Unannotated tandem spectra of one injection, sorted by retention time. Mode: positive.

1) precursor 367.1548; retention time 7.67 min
mz | Height
:-: | :-:
184.0813 | 100
104.1108 | 17
86.0989 | 4

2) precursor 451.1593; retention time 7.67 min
mz | Height
:-: | :-:
184.0813 | 100
104.1108 | 14
86.0975 | 4

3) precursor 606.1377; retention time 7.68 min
mz | Height
:-: | :-:
606.1380 | 100
477.0948 | 22
184.0775 | 7
333.0270 | 7
506.1268 | 7
588.1260 | 7
377.0676 | 4
54.9437 | 3
104.1080 | 3
128.9209 | 3
138.8318 | 3
176.0369 | 3
204.0962 | 3
233.0116 | 3
243.7516 | 3
292.2560 | 3
296.0934 | 3
334.1821 | 3
362.0685 | 3
363.0479 | 3
389.1597 | 3
411.7547 | 3

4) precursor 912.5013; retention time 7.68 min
mz | Height
:-: | :-:
606.1414 | 100
153.0446 | 67
184.0813 | 67
232.7735 | 67
367.1591 | 67
371.1960 | 67
478.3112 | 67
604.2641 | 67
616.5067 | 67
623.4422 | 67
669.3998 | 67
727.9764 | 67
790.9453 | 67
799.8751 | 67
869.6135 | 67
872.9612 | 67
909.6931 | 67
312.2244 | 33
316.1179 | 33
317.1306 | 33
320.6819 | 33
321.0116 | 33

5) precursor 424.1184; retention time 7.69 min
mz | Height
:-: | :-:
259.0471 | 100
192.0385 | 80
214.0240 | 43
349.0836 | 19
260.0297 | 18
277.0609 | 14
156.0163 | 14
241.0341 | 13
295.0689 | 12
174.0289 | 11
232.0365 | 8
162.0257 | 6
84.0469 | 6
130.0531 | 6
231.0528 | 5
175.0110 | 3
190.0223 | 3
297.0663 | 3
114.0031 | 3

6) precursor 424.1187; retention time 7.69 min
mz | Height
:-: | :-:
259.0494 | 100
192.0385 | 79
214.0240 | 45
260.0320 | 22
349.0837 | 17
241.0363 | 15
295.0690 | 13
277.0585 | 13
156.0163 | 12
174.0270 | 10
232.0365 | 8
162.0275 | 7
130.0531 | 7
84.0469 | 7
231.0528 | 6
297.0688 | 5
114.0046 | 4
175.0092 | 3

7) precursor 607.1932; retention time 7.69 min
mz | Height
:-: | :-:
184.0813 | 100
259.0540 | 6
192.0405 | 5

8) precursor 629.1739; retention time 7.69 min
mz | Height
:-: | :-:
206.0625 | 100
184.0794 | 35
629.1681 | 9
146.9843 | 5

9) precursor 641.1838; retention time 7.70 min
mz | Height
:-: | :-:
641.1786 | 100
512.1265 | 80
566.1379 | 51
355.0908 | 35
437.0944 | 33
409.0984 | 20
362.0632 | 18
184.0871 | 14
206.0605 | 14
231.0571 | 14
521.2917 | 14
336.1015 | 11
538.1628 | 11
543.1068 | 11
92.0091 | 7
177.0341 | 7
183.1767 | 7
211.0287 | 7
227.0775 | 7
261.0642 | 7
265.0508 | 7
284.0971 | 7

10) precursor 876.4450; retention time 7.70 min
mz | Height
:-: | :-:
876.4486 | 100
859.4279 | 8
184.0832 | 3
367.1511 | 3
641.1893 | 3
771.3964 | 3
88.9307 | 2
136.0802 | 2
137.9803 | 2
204.1023 | 2
237.8808 | 2
296.9647 | 2
319.7439 | 2
423.8915 | 2
432.0466 | 2
449.7275 | 2
481.2263 | 2
524.2801 | 2
525.3586 | 2
567.4160 | 2
583.3202 | 2
599.3032 | 2

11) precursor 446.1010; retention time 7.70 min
mz | Height
:-: | :-:
446.1048 | 100
317.0531 | 97
278.0888 | 35
279.0786 | 33
401.0710 | 17
296.0959 | 16
184.0794 | 13
251.0750 | 13
167.0515 | 10
172.9922 | 10
221.0610 | 10
260.0366 | 10
389.0821 | 10
104.1094 | 8
177.0677 | 8
203.0555 | 8
383.0568 | 8
428.0073 | 8
86.1028 | 5
117.9471 | 5
133.0918 | 5
242.0257 | 5

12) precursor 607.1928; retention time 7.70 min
mz | Height
:-: | :-:
184.0813 | 100

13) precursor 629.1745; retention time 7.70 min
mz | Height
:-: | :-:
206.0605 | 100
184.0794 | 30
146.9843 | 6

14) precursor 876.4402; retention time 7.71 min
mz | Height
:-: | :-:
876.4486 | 100
859.4072 | 5
858.4352 | 4
184.0775 | 1
206.0706 | 1
70.0667 | 1
97.0022 | 1
104.0463 | 1
117.9639 | 1
120.0782 | 1
206.7551 | 1
304.8902 | 1
330.1940 | 1
331.3365 | 1
367.1646 | 1
384.1937 | 1
535.7496 | 1
578.3751 | 1
592.6336 | 1
696.2101 | 1
722.0884 | 1
771.3846 | 1

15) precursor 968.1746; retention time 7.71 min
mz | Height
:-: | :-:
876.4361 | 100
374.1887 | 97
627.3258 | 76
375.1789 | 32
628.3259 | 32
184.0813 | 24
341.2041 | 24
367.1565 | 24
70.0655 | 16
88.0436 | 16
115.0213 | 16
217.1398 | 16
242.1307 | 16
270.7346 | 16
306.3349 | 16
310.1791 | 16
368.1616 | 16
376.1813 | 16
416.9527 | 16
444.2426 | 16
610.3250 | 16
612.3265 | 16

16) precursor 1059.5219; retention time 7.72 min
mz | Height
:-: | :-:
1059.5233 | 100
184.0755 | 23
367.1509 | 8
1042.4790 | 6
104.1051 | 4
389.1956 | 4
591.5390 | 4
633.1115 | 4
982.0201 | 4
243.1638 | 2
244.1422 | 2
246.0145 | 2
251.1016 | 2
258.3102 | 2
262.0619 | 2
264.0792 | 2
267.1506 | 2
270.3346 | 2
286.0189 | 2
286.8561 | 2
295.1219 | 2
296.7829 | 2

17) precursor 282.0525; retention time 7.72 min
mz | Height
:-: | :-:
162.9518 | 100
184.0774 | 81
86.0975 | 48
104.1122 | 36
60.0849 | 17
125.0096 | 17
118.9259 | 11
180.9636 | 11
260.3107 | 11
40.0224 | 6
46.0158 | 6
74.0605 | 6
77.9900 | 6
98.0667 | 6
100.0402 | 6
103.0424 | 6
112.0443 | 6
116.9206 | 6
120.0673 | 6
134.0744 | 6
138.9676 | 6
147.0574 | 6

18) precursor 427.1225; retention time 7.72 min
mz | Height
:-: | :-:
244.0500 | 100
350.0347 | 19
368.0509 | 16
86.0975 | 15
409.1209 | 9
104.1079 | 4

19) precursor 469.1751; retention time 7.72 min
mz | Height
:-: | :-:
268.0817 | 100
244.0522 | 84
286.0973 | 79
392.0871 | 32
350.0321 | 23
86.1014 | 19
368.0482 | 19
451.1679 | 19
104.1122 | 15
184.0870 | 11
409.1180 | 11
198.0956 | 8
206.0644 | 8
348.0209 | 8
389.1373 | 8
427.1382 | 8
158.9527 | 4
159.1920 | 4
169.9886 | 4
175.1820 | 4
177.0377 | 4
191.0504 | 4

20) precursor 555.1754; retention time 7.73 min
mz | Height
:-: | :-:
297.0783 | 100
426.1251 | 48
231.0527 | 34
555.1730 | 23
104.1079 | 19
351.0846 | 19
235.0324 | 14
408.1067 | 14
409.0924 | 14
538.1690 | 14
145.0584 | 9
177.0209 | 9
184.0812 | 9
199.0858 | 9
209.0061 | 9
286.0997 | 9
308.1009 | 9
480.1415 | 9
537.1653 | 9
161.1502 | 5
163.8680 | 5
170.0216 | 5

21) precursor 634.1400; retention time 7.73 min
mz | Height
:-: | :-:
572.1323 | 100
184.0736 | 38
185.0817 | 30
443.0879 | 22
70.0690 | 11
451.1500 | 11
150.9757 | 6
158.8535 | 6
172.0820 | 6
189.0645 | 6
191.8885 | 6
200.0229 | 6
200.9681 | 6
201.2152 | 6
206.0483 | 6
211.8030 | 6
212.0854 | 6
212.2000 | 6
218.9326 | 6
287.0370 | 6
302.7736 | 6
309.1427 | 6

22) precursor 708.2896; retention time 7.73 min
mz | Height
:-: | :-:
204.0941 | 100
222.1069 | 54
184.0831 | 27
366.1498 | 27
384.1714 | 27
186.0830 | 21
690.2745 | 21
126.0535 | 14
138.0628 | 14
168.0756 | 14
173.0309 | 14
294.8612 | 14
367.1590 | 14
528.2162 | 14
186.8161 | 7
193.1892 | 7
202.1872 | 7
259.1465 | 7
265.0987 | 7
270.0782 | 7
274.8755 | 7
275.7616 | 7

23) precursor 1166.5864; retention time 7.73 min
mz | Height
:-: | :-:
184.0793 | 100
1166.5863 | 13
105.0133 | 9
185.0817 | 9
367.1536 | 9
368.1614 | 9
547.3035 | 9
556.8366 | 9
757.3810 | 9
1000.2930 | 9
1068.9172 | 9
290.8569 | 4
296.7974 | 4
298.3538 | 4
303.8529 | 4
309.2119 | 4
316.8428 | 4
317.8116 | 4
325.3063 | 4
327.8333 | 4
328.1642 | 4
329.6527 | 4

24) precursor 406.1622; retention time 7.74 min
mz | Height
:-: | :-:
148.0647 | 100
130.0531 | 63
277.1123 | 33
84.0469 | 32
214.0795 | 29
102.0576 | 28
184.0813 | 22
260.0887 | 14
168.0684 | 9
259.1037 | 9
196.0694 | 8
241.0930 | 8
242.0738 | 7
97.0312 | 5
98.0361 | 5
195.0828 | 5

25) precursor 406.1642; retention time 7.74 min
mz | Height
:-: | :-:
148.0664 | 100
130.0531 | 41
102.0562 | 40
84.0456 | 36
214.0795 | 34
277.1146 | 32
260.0796 | 11
184.0832 | 10
168.0684 | 7
196.0674 | 7
241.0908 | 7
195.0828 | 6
259.1127 | 6
242.0847 | 4

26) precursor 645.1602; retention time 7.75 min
mz | Height
:-: | :-:
516.1129 | 100
645.1525 | 59
387.0582 | 59
627.1462 | 23
441.0787 | 19
570.1206 | 11
209.0184 | 10
148.0699 | 6
179.0536 | 6
184.0794 | 6
266.9945 | 6
199.0839 | 4
206.0685 | 4
231.0399 | 4
274.1165 | 4
367.1510 | 4
372.0359 | 4
389.1402 | 4
498.1216 | 4

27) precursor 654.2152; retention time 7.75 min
mz | Height
:-: | :-:
654.2152 | 100
525.1653 | 23
637.1954 | 13
562.1455 | 12
636.2096 | 9
355.0908 | 9
171.0880 | 8
550.1613 | 7
381.1091 | 5
484.1440 | 4
508.1460 | 4
534.1536 | 4
619.1859 | 4
177.0378 | 3
421.1067 | 3
433.1017 | 3
231.0549 | 3
409.1011 | 3
487.1234 | 3
516.1033 | 3
184.0813 | 2
306.0815 | 2

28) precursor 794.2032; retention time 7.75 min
mz | Height
:-: | :-:
367.1564 | 100
70.0655 | 30
654.2116 | 29
104.1094 | 17
184.0794 | 17
389.1347 | 17
254.1261 | 10
294.1909 | 10
368.1508 | 10
525.1556 | 10
589.3024 | 10
72.0867 | 7
86.1002 | 7
130.0499 | 7
136.0802 | 7
171.1211 | 7
245.1358 | 7
256.1487 | 7
266.1570 | 7
267.1622 | 7
351.1611 | 7
355.1040 | 7

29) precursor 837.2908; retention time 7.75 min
mz | Height
:-: | :-:
184.0775 | 100
837.2870 | 44
70.0667 | 16
654.2296 | 9
72.0808 | 5
104.1094 | 5
136.0835 | 5
367.1591 | 5
583.3167 | 5
589.3093 | 5
808.4714 | 5
820.2825 | 5
102.0405 | 4
122.0745 | 4
126.0614 | 4
266.1593 | 4
271.1556 | 4
276.0349 | 4
318.3080 | 4
353.1945 | 4
355.1914 | 4
368.2074 | 4

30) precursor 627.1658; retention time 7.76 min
mz | Height
:-: | :-:
627.1658 | 100
211.0302 | 83
231.0479 | 83
307.0675 | 66
355.0820 | 66
436.1125 | 66
484.1305 | 66
104.1092 | 50
184.0809 | 50
265.0364 | 50
409.1030 | 50
498.1393 | 50
529.0812 | 50
538.1516 | 50
613.1772 | 50
70.0677 | 33
181.0597 | 33
223.0772 | 33
235.0340 | 33
288.0755 | 33
297.0753 | 33
306.0783 | 33

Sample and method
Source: Homo sapiens
Instrument: ABI Sciex 6600 TripleTOF
This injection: genotype: wild type; material: breast cancer cells; strain: MCF-7; chromatography: Reversed phase; ACQUITY UPLC BEH Amide (100 x 2.1mm,1.7um)
Study: Untargeted metabolomic profile in control and YEATS4 knockdown MCF-7 cells
Accession: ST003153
